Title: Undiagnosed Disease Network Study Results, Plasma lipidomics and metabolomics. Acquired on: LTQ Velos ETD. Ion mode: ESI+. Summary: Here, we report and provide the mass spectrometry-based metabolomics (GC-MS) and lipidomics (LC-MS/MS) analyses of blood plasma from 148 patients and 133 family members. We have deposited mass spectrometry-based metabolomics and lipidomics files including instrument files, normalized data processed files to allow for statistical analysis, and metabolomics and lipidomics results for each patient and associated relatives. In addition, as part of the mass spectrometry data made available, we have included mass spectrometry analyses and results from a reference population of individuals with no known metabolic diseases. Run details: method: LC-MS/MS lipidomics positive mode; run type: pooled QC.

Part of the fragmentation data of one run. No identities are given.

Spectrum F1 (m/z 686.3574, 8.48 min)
184.0733, 100
128.9535, 17
133.0855, 16
164.9207, 11
583.1883, 10
381.2015, 9
508.0845, 9
335.9918, 9
667.8907, 9
345.1700, 8
326.1788, 8
343.7302, 8
312.1214, 8

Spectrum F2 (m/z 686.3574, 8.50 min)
669.5334, 100
627.5745, 44
583.2810, 29
184.0576, 21
667.8481, 19
668.8445, 17
628.4263, 16
601.3784, 16
604.1617, 12
605.2427, 12
626.2613, 10
651.5284, 9
629.2166, 7
532.4615, 7

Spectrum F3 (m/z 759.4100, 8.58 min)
401.2083, 100
245.0938, 19
701.3567, 17
241.0625, 10
189.0305, 4
371.1993, 4

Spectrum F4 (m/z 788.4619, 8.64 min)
401.2086, 100
245.0937, 19
241.0625, 12
701.3572, 12
189.0312, 5
184.0734, 4
371.1987, 4

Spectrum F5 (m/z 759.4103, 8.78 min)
401.2083, 100
245.0932, 16
184.0733, 16
701.3551, 13
241.0614, 8
677.3929, 3

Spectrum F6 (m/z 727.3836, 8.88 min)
669.4344, 100
667.6176, 27
624.2695, 25
645.4166, 24
642.3696, 19
668.7608, 19
573.5730, 12
708.4190, 11
666.6182, 10
683.3375, 9
354.1127, 9
569.4103, 9
651.6309, 9
638.5916, 8

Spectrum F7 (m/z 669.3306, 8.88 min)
369.1827, 100
613.2697, 98
557.2067, 57
669.3321, 44
313.1204, 32
181.0263, 18
283.1097, 13
245.0939, 8
501.1443, 4
614.2774, 4
383.1986, 4
339.1721, 3
227.0470, 3
189.0314, 3

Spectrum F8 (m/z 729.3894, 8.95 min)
670.3673, 100
671.3649, 34
669.4055, 32
644.3424, 15
711.3413, 12
614.2505, 10
546.3101, 8
639.4672, 6
647.4085, 6
697.8585, 5
630.6114, 4
584.4464, 4
720.0218, 4
565.1927, 4

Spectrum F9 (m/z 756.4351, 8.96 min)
613.2694, 100
669.3322, 68
369.1826, 52
557.2067, 44
313.1202, 17
283.1094, 7
181.0260, 5
245.0943, 4

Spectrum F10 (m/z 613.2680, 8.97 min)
313.1203, 100
557.2066, 83
613.2695, 38
369.1827, 31
283.1096, 14
245.0938, 9
181.0262, 8
501.1440, 8
227.0470, 6
189.0314, 5
327.1355, 4
297.1250, 3

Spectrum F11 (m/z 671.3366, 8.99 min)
615.2751, 100
370.1859, 71
671.3370, 57
614.2717, 52
559.2124, 46
369.1823, 45
371.1886, 45
558.2097, 34
181.0260, 20
314.1231, 19
313.1200, 18
315.1260, 9
283.1095, 8
245.0937, 7

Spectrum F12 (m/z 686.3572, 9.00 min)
128.9534, 100
343.2200, 85
184.0736, 64
133.0859, 58
680.8045, 30
684.4448, 27
582.6487, 26
557.1685, 25
677.6902, 25
644.5857, 25
372.1556, 23
376.9193, 23
152.8922, 21

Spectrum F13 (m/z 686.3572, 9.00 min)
669.5245, 100
605.3235, 26
668.4131, 22
546.2477, 16
626.4417, 15
431.1981, 13
627.5457, 12
628.4512, 11
601.2521, 9
604.4958, 8
281.3073, 7
441.3521, 6
602.4000, 6
459.4173, 6

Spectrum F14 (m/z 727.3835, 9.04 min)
669.5009, 100
691.6453, 42
645.7014, 30
667.3530, 23
623.1780, 19
546.5178, 19
624.4387, 18
670.3564, 16
595.7677, 13
685.6943, 12
353.4066, 10
508.3787, 8
629.4200, 8
493.2422, 7

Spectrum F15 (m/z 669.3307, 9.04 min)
369.1823, 100
613.2692, 96
557.2062, 59
669.3316, 40
313.1199, 33
181.0261, 21
283.1092, 12
245.0933, 7
501.1442, 4
227.0465, 4
383.1975, 4
189.0313, 4
339.1716, 3

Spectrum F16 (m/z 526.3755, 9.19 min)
508.3707, 100
507.3841, 32
184.0542, 24
185.0327, 9
186.0470, 6
506.4099, 5

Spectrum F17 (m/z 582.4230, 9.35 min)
524.3846, 100
526.2001, 27
565.4467, 13
441.8590, 10
525.3287, 6
564.5597, 5
283.2302, 4
354.2814, 3
527.2604, 3
523.4742, 3

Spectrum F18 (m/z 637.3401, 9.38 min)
353.1874, 100
637.3426, 100
581.2826, 97
525.2211, 23
165.0312, 15
297.1249, 11
241.0625, 7
581.1982, 6
393.0865, 3

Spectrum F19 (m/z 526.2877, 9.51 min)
465.2350, 100
526.2880, 74
167.9797, 24
184.0732, 12
104.1068, 5
483.2457, 5
185.0771, 4

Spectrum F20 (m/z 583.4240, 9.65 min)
565.4504, 100
525.3218, 88
215.1405, 50
527.3166, 37
566.5312, 34
523.4390, 31
300.9436, 28
537.6549, 24
501.2675, 23
571.8825, 22
551.5619, 19
498.5100, 19
485.2776, 16
520.2231, 15

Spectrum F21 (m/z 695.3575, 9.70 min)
637.5230, 100
677.3439, 81
457.1597, 70
620.5637, 37
406.2361, 36
619.6857, 32
525.2676, 27
652.0897, 25
455.5464, 25
506.1791, 22
229.1107, 22
383.0005, 22
487.3371, 21
386.2972, 20

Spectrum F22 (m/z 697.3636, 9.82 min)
637.2739, 100
615.2130, 46
638.3209, 45
612.0010, 37
639.2728, 32
680.4852, 25
679.1666, 20
599.5065, 10
653.2357, 9
530.3520, 8
607.5027, 8
616.3334, 8
612.9985, 8
573.4646, 7

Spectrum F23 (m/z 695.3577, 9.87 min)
637.4182, 100
635.3073, 73
613.3602, 72
677.4752, 69
610.2296, 30
612.5772, 29
620.7709, 24
611.1394, 23
614.4135, 22
678.4232, 21
663.4630, 19
471.2437, 17
676.6971, 15
575.4698, 14

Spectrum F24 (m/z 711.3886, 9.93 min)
653.3564, 100
369.1317, 19
652.6290, 11
651.4655, 6
447.1451, 3

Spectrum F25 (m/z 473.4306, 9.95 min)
315.2269, 100
417.2173, 49
219.1744, 35
104.9921, 33
361.1560, 28
128.9532, 25
357.1486, 12
155.1294, 7
465.8348, 7
438.5166, 6
242.1130, 6
205.0882, 6
209.9979, 6
108.8523, 5

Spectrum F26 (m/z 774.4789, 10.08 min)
687.3433, 100
689.4344, 72
714.4833, 71
716.3775, 70
693.3569, 60
715.3491, 58
757.6066, 46
671.3555, 46
756.6138, 44
692.2918, 44
700.5904, 35
688.7475, 34
742.7546, 30
730.0555, 29

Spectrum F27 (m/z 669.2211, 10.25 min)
613.4197, 100
587.1467, 66
611.3752, 54
651.5670, 42
584.6416, 36
583.7331, 27
610.4797, 21
633.4504, 20
369.1796, 19
361.3199, 19
625.3535, 18
609.3506, 14
571.4236, 12
652.4174, 11

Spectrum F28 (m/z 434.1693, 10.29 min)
385.0459, 100
237.0031, 27
417.1354, 22
416.3619, 15
415.3654, 8
312.2792, 5
311.1042, 4

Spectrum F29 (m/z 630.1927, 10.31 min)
373.0468, 100
595.1346, 52
447.1032, 51
371.1390, 48
225.0592, 28
372.0758, 27
612.7428, 24
510.1821, 22
223.0625, 22
357.0667, 17
613.6134, 13
594.4172, 13
224.1046, 13
571.6141, 12

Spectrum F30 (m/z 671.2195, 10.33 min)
611.3007, 100
652.5998, 64
589.1146, 60
549.6129, 59
653.5947, 51
586.3981, 49
451.4659, 43
613.5208, 34
660.1523, 34
627.0804, 34
615.4278, 33
627.9117, 23
484.5183, 19
398.2481, 17
